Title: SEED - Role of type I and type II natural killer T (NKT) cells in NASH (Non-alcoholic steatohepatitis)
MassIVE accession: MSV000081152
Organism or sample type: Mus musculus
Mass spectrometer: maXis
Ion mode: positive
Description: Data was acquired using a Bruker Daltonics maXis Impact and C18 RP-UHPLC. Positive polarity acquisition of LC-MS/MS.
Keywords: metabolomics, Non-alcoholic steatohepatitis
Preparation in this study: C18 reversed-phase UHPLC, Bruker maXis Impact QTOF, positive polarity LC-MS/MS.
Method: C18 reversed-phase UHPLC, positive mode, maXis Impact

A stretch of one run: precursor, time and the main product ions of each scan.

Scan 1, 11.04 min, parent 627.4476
(90.9783 39.79),(158.9653 83.59),(162.9975 25.00),(216.9218 30.37),(218.9156 31.71),(226.9514 100.00),(313.1956 25.27),(409.2709 21.24),(447.2898 37.08),(496.3275 23.93),(505.3326 25.54),(621.4099 34.40),(624.0380 23.66)

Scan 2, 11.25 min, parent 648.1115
(87.0461 5.29),(117.0912 7.95),(158.9705 3.76),(216.9259 6.19),(226.9530 9.71),(238.9083 3.41),(389.2441 4.97),(409.2766 4.11),(438.7916 4.97),(445.2792 3.25),(447.2854 4.85),(505.3350 6.26),(563.3869 4.27),(621.4221 4.31),(622.4236 3.09),(648.1064 100.00)

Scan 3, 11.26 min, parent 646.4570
(87.0440 38.18),(117.0922 54.54),(158.9660 53.61),(175.1301 48.19),(226.9507 59.52),(244.1652 37.28),(389.2515 78.17),(409.2666 54.54),(438.2932 39.09),(438.7815 42.26),(447.2932 100.00),(505.3347 85.89),(621.4260 50.00)

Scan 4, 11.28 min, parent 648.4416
(90.9765 2.96),(158.9644 5.58),(226.9489 13.29),(293.1806 2.45),(313.1967 2.72),(351.2260 3.61),(380.2505 5.17),(389.2536 3.91),(409.2685 3.79),(429.2806 2.54),(447.2899 4.99),(467.3085 4.54),(505.3371 5.49),(563.3830 3.26),(564.3843 2.60),(621.4150 2.39),(646.4299 3.31),(646.9395 3.88),(648.4405 100.00)

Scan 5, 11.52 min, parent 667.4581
(87.0457 9.85),(90.9777 7.19),(157.1036 3.77),(158.9635 28.60),(226.9512 47.62),(351.2215 3.77),(380.2441 5.41),(389.2497 4.25),(409.2689 5.17),(438.2898 4.20),(447.2891 5.70),(467.3117 7.24),(496.3314 6.61),(505.3315 3.86),(667.4561 100.00)

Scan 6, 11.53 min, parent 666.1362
(81.0317 7.75),(87.0445 10.06),(90.9774 18.87),(107.9678 7.92),(117.0844 8.55),(158.9625 54.05),(162.9985 7.57),(175.1313 6.85),(226.9510 100.00),(294.9420 7.04),(313.1940 11.13),(380.2418 9.26),(409.2659 11.49),(429.2862 6.77),(438.2893 7.92),(447.2921 6.77),(467.3133 8.37),(496.3304 8.11),(663.4207 12.73)

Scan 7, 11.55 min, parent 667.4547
(90.9780 7.06),(117.0902 6.34),(158.9656 12.74),(175.1317 3.73),(226.9503 27.56),(227.9564 3.36),(294.9405 2.80),(351.2284 3.45),(362.9278 2.68),(380.2480 2.56),(389.2534 2.56),(409.2672 3.11),(447.2894 6.16),(467.3168 2.86),(496.3344 3.51),(505.3390 5.36),(525.3581 2.46),(563.3773 3.76),(583.4063 2.93),(621.4222 4.06),(651.7761 2.53),(667.4529 100.00)

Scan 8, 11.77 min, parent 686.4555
(87.0463 7.23),(90.9783 5.93),(107.9637 4.95),(158.9642 13.75),(186.1236 5.08),(216.9230 7.36),(226.9498 12.05),(667.4615 10.75),(667.7935 7.43),(668.1176 6.19),(686.4547 100.00)

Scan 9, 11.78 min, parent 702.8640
(90.9768 11.18),(158.9635 28.76),(162.9984 6.57),(175.0276 4.77),(226.9513 100.00),(294.9393 7.73),(362.9231 11.23),(430.9123 5.51),(699.4537 6.88),(701.1424 4.29)

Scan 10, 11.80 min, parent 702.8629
(90.9785 7.07),(158.9639 34.86),(162.9994 4.95),(226.9512 100.00),(362.9255 10.10),(699.4659 5.19),(699.9532 5.32)

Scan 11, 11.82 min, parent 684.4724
(87.0431 72.61),(117.0889 43.63),(158.9634 36.67),(203.1255 45.17),(226.9488 100.00),(243.9426 36.67),(380.2431 41.31),(670.7943 52.10),(671.1126 31.67)

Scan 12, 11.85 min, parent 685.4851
(87.0443 55.47),(117.0949 39.09),(158.9641 97.27),(216.9203 37.28),(226.9500 100.00),(243.9393 56.84),(380.2418 47.27),(389.2562 64.11),(409.2599 64.55),(438.2796 43.19),(447.3034 70.46),(467.3087 39.55),(475.2915 35.45),(496.3323 49.54),(505.3319 51.81),(506.3416 35.91),(563.3809 37.28),(670.7828 36.35),(679.4594 36.35)

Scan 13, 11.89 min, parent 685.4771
(87.0444 47.31),(90.9776 27.59),(158.9642 47.31),(226.9519 100.00),(243.9452 30.83),(389.2542 33.69),(409.2642 44.09),(438.2856 54.10),(438.7886 31.91),(447.2951 35.13),(467.3085 43.36),(505.3401 44.43),(510.3323 27.59),(525.3558 54.10),(621.4235 43.73),(670.7866 27.59),(679.4575 34.06)

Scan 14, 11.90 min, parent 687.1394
(87.0450 5.39),(117.0865 3.58),(157.1014 2.71),(158.9640 4.32),(175.1340 3.92),(226.9528 6.39),(233.1761 3.14),(243.9353 2.84),(313.1971 2.91),(342.2187 3.98),(351.2259 3.38),(371.2385 2.74),(389.2552 3.35),(409.2591 6.16),(409.7656 3.18),(429.2828 4.78),(438.2852 6.16),(447.2907 3.41),(467.3066 7.36),(467.8087 3.81),(496.3384 3.95),(496.8279 2.84),(505.3352 3.71),(554.3759 3.31),(563.3800 2.64),(621.4234 4.69),(667.4579 3.51),(671.1202 2.61),(671.4492 2.71),(679.4533 3.38),(685.4476 5.75),(687.1373 100.00)

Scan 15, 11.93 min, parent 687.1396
(87.0446 4.37),(90.9765 2.32),(158.9633 5.71),(175.1287 2.49),(216.9225 2.21),(226.9479 5.00),(302.2138 2.38),(313.1965 4.92),(331.2062 2.49),(351.2218 2.62),(371.2415 2.29),(380.2495 2.57),(380.7401 2.65),(389.2531 3.31),(409.2705 5.43),(438.2938 4.10),(447.2899 6.58),(467.3141 2.79),(467.8166 2.16),(496.3351 2.08),(505.3367 5.11),(554.3785 3.00),(563.3718 4.15),(583.3877 2.49),(621.4183 3.96),(679.4483 2.46),(680.4597 3.41),(685.4682 4.15),(687.1385 100.00)
